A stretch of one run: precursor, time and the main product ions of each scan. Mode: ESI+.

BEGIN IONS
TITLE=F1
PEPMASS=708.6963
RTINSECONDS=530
59.0631 13
310.3096 2
337.3617 1
338.3424 2
408.3547 3
423.3618 2
437.3605 5
465.3998 4
491.4104 2
519.4441 2
547.4618 2
603.6151 1
609.6264 1
621.6296 14
632.6224 3
645.6299 3
645.6609 2
650.6448 2
673.6006 9
690.6712 3
691.6103 3
708.6970 100
END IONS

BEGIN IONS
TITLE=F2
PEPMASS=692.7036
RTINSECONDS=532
289.2523 4
309.3263 13
310.3111 21
327.3380 18
341.3058 7
363.2908 6
369.3368 34
391.3226 5
423.3824 8
577.5218 7
593.5972 100
657.5808 35
675.5959 12
692.6990 41
END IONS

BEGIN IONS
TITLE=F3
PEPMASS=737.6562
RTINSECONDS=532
59.0628 12
264.2700 2
614.6393 1
620.6317 16
632.6347 14
638.6447 27
650.6450 6
702.5773 2
720.5773 1
737.6523 100
END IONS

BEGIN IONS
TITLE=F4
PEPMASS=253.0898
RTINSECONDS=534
59.0624 45
116.9681 78
134.9779 7
195.0363 100
253.0894 11
END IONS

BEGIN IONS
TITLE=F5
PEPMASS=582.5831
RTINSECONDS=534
195.0371 1
281.2957 1
282.2794 2
298.3111 11
299.3085 1
309.3294 1
310.3108 3
311.2946 10
316.3239 1
327.3398 1
371.0507 1
537.5322 1
565.5659 16
582.5830 100
END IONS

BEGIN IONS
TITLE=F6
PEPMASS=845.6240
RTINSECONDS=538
116.9678 6
184.0739 17
195.0364 100
196.0395 13
633.6371 5
END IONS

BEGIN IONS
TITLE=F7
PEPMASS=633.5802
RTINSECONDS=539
252.2677 11
253.2735 6
264.2703 100
265.2738 75
282.2804 14
283.2845 12
603.6262 9
615.6279 39
END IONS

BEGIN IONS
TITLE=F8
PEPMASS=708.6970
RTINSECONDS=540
59.0634 26
264.2704 2
409.3333 23
437.3645 4
465.3976 2
493.4260 1
521.4519 2
575.5053 2
603.5373 12
609.6365 2
632.6323 8
650.6470 2
691.6022 1
706.4255 2
708.6976 100
END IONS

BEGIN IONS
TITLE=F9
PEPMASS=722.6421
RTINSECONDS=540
177.1644 4
189.1644 3
203.1788 3
215.1777 2
229.1986 3
245.1917 5
339.2892 4
340.2939 6
341.2951 4
405.3549 3
421.3638 2
422.3404 3
422.3710 6
423.3629 37
425.3818 2
604.5455 2
605.5439 8
635.6536 4
687.6227 26
705.5004 3
705.6342 10
722.6479 100
END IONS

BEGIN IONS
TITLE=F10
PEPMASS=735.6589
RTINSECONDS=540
59.0628 19
184.0741 33
185.0767 7
410.3383 2
435.3453 2
436.3501 2
438.3572 2
438.3869 2
463.3793 5
464.3842 6
492.4187 6
519.4379 3
520.4415 5
547.4673 2
548.4648 4
548.4839 2
602.5219 5
618.6343 2
634.6586 2
635.6609 2
636.6555 7
735.6514 100
END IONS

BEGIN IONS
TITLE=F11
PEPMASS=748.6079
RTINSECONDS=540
86.0972 1
184.0728 11
432.3517 10
450.3587 2
492.3999 1
607.5569 4
640.5685 2
670.5839 1
675.4526 1
731.6068 1
748.5967 100
END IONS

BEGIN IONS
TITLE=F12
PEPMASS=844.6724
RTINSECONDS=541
116.9681 7
184.0741 54
185.0773 6
195.0367 100
632.6355 4
703.6591 4
786.6044 6
END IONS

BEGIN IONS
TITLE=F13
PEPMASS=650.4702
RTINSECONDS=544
252.2697 3
264.2694 36
282.2805 6
614.6235 9
632.6343 83
650.4692 100
END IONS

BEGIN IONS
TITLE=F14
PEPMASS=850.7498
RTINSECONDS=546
533.4577 10
535.4702 8
547.4709 7
549.4876 12
551.4639 12
559.4699 5
561.4871 32
563.5026 26
565.4799 4
573.4894 3
575.5027 22
577.5004 10
579.4958 10
589.5244 3
591.4998 10
605.5112 5
656.6371 5
791.6003 3
797.7070 3
815.7129 27
833.7202 7
850.7418 100
END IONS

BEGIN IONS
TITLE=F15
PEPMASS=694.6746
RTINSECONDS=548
292.3019 8
311.2605 10
337.2715 6
339.2907 12
369.3381 5
395.3517 15
397.3689 10
423.3845 16
579.5341 78
595.6038 10
649.6593 4
658.6482 8
659.5961 100
676.6605 33
677.6089 7
END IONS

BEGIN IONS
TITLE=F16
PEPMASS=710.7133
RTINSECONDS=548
59.0629 12
339.2892 4
340.2936 6
341.2982 3
409.3669 3
410.3705 5
411.3427 2
411.3719 7
423.3610 3
425.3879 2
439.3792 18
465.3941 14
467.4069 4
479.4103 2
493.4251 32
521.4575 15
647.6515 8
652.6634 3
665.6636 2
675.6190 39
693.6243 5
710.7112 100
END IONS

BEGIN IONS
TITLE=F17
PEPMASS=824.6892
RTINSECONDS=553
184.0728 13
313.2745 7
507.4384 4
523.4687 19
533.4539 12
535.4700 14
537.4829 21
549.4855 31
550.4872 4
551.5013 100
563.5038 42
565.4892 15
577.5171 66
579.4988 23
591.5325 4
789.7036 8
807.7052 10
END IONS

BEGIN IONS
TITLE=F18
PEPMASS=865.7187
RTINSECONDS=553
547.4728 21
548.4758 38
549.4890 9
550.4912 17
566.4818 5
573.4880 6
574.4891 15
575.5037 45
576.5073 100
577.5187 6
578.5205 13
594.5140 4
604.5385 8
812.7213 4
830.7313 59
848.7397 20
END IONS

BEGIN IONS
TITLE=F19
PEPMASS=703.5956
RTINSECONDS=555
184.0742 13
195.0377 1
281.2912 1
300.3085 1
360.3523 6
447.3532 1
640.6235 12
640.6676 1
701.3434 1
703.5974 100
END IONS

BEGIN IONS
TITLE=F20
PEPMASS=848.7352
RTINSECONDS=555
184.0737 5
185.0764 1
537.4938 1
547.4663 1
548.4832 1
549.4506 23
551.4656 6
561.4803 5
563.4818 8
565.5125 2
575.4989 20
576.5033 3
577.4819 18
579.4938 2
589.5176 4
591.4926 2
603.5332 2
790.6337 1
813.7003 3
830.7399 2
831.7013 6
848.7227 100
END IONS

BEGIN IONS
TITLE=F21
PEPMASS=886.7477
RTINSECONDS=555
184.0736 3
339.2873 2
547.4688 2
549.4879 3
561.4533 2
563.4655 13
565.4777 2
573.4887 3
575.5018 13
577.5153 2
587.4657 13
589.4811 7
591.5002 4
599.5034 4
601.5172 5
603.5341 10
613.4787 2
615.4970 7
617.5128 4
851.7109 23
869.7187 18
886.7413 100
END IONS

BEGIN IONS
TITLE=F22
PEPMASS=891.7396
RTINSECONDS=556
573.4877 18
574.4909 34
575.5021 16
576.5073 34
591.4982 6
592.5006 14
601.5178 12
602.5221 27
603.5333 9
604.5381 19
620.5302 7
838.7331 9
856.7461 100
874.7554 11
END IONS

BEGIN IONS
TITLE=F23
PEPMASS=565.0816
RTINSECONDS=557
195.0361 27
310.9973 5
329.0070 13
371.0540 100
565.0834 8
END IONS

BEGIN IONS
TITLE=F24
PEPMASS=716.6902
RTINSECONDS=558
59.0627 31
575.4965 7
575.5242 3
601.5194 1
680.6259 7
716.6908 100
END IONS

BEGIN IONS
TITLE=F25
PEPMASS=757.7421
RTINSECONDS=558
83.0871 2
100.1131 33
184.0725 2
337.2427 5
338.2474 4
355.2538 1
675.5865 2
697.5873 11
757.7400 100
END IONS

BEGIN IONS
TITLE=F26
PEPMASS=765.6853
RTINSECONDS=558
59.0629 6
292.3049 6
493.4114 4
520.4393 2
521.4534 3
522.4517 3
522.5162 2
624.5109 4
642.6505 5
648.6554 5
660.6627 34
666.6671 7
678.6749 12
680.6245 49
683.6006 2
683.6260 4
703.6058 4
730.7080 3
748.6423 2
748.7070 7
748.7393 3
765.6814 100
END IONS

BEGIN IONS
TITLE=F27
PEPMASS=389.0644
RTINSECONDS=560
116.9689 30
134.9797 4
195.0371 100
371.0557 17
389.0657 6
END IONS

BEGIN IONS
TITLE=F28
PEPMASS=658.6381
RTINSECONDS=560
360.3508 19
369.3523 11
640.6264 100
658.6436 52
END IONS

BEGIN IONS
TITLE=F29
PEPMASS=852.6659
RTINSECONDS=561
195.0370 38
535.4734 64
537.4891 9
547.4684 10
549.4879 28
551.5011 25
552.4733 6
553.4764 7
561.4887 49
563.5040 98
565.5151 25
575.5048 16
577.5193 100
578.4924 7
579.4969 25
581.5038 4
591.5374 6
593.5126 7
658.6532 5
817.7281 36
835.7388 33
852.6560 10
END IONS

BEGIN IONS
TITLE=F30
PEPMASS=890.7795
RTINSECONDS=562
339.2892 5
549.4845 6
573.4873 36
575.5015 28
577.5175 19
590.4852 4
591.4965 100
593.5081 6
601.5176 19
603.5328 90
617.5137 15
619.5264 13
837.7300 8
855.7410 72
873.7498 12
890.7743 95
END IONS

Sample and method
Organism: Homo sapiens
This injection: method: positive mode QTOF; strain: Huh-7; material: cultured liver cells
Study: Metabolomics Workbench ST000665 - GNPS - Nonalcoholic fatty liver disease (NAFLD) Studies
